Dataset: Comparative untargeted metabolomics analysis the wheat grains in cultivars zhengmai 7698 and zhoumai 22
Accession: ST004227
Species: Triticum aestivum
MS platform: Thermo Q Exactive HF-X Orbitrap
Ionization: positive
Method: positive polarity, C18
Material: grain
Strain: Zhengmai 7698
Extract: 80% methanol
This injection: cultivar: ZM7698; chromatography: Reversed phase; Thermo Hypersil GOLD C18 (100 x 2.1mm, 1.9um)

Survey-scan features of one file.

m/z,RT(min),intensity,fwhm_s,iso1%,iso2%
135.1167,10.69,7.2e6,3,-,-
511.2551,10.69,6.9e6,8,-,-
465.2490,10.69,6.8e6,8,-,-
668.6190,10.69,6.8e6,5,-,-
722.6810,10.69,6.6e6,5,56,-
744.6626,10.69,5.2e6,8,-,-
437.1924,10.69,4.6e6,29,-,-
331.9146,10.69,3.7e6,7,-,-
533.3807,10.70,8.2e6,7,-,-
300.9630,10.70,6.6e6,7,-,-
752.5703,10.70,6.2e6,7,-,-
409.1613,10.70,6.2e6,25,-,-
237.2213,10.70,5.9e6,6,-,-
205.1953,10.70,5.2e6,7,-,-
251.2368,10.70,4.7e6,6,-,-
109.0651,10.70,4.4e6,5,-,-
139.1117,10.70,3.8e6,5,-,-
198.1853,10.71,2.1e7,7,14,-
184.1697,10.71,1.7e7,5,-,-
170.1539,10.71,1.6e7,5,-,-
741.5674,10.71,1.3e7,8,31,-
156.1383,10.71,1.2e7,5,-,-
353.7872,10.71,1.1e7,6,48,-
532.9403,10.71,9.5e6,5,70,-
381.4299,10.71,9.2e6,4,-,-
121.1013,10.71,8.4e6,6,-,-
685.4649,10.71,8.4e6,10,-,-
128.1070,10.71,8.0e6,7,-,-
268.2999,10.71,6.0e6,7,-,-
219.2110,10.71,4.7e6,8,-,-
181.1587,10.71,4.2e6,6,-,-
195.1745,10.71,3.8e6,6,-,-
125.0962,10.71,3.5e6,8,-,-
221.6045,10.71,1.3e7,6,-,-
666.4990,10.71,8.4e6,6,-,-
114.0916,10.71,6.4e6,8,-,-
109.1014,10.71,6.1e6,5,-,-
556.5297,10.71,5.7e6,9,-,-
191.1796,10.71,4.8e6,7,-,-
223.2058,10.71,4.6e6,5,-,-
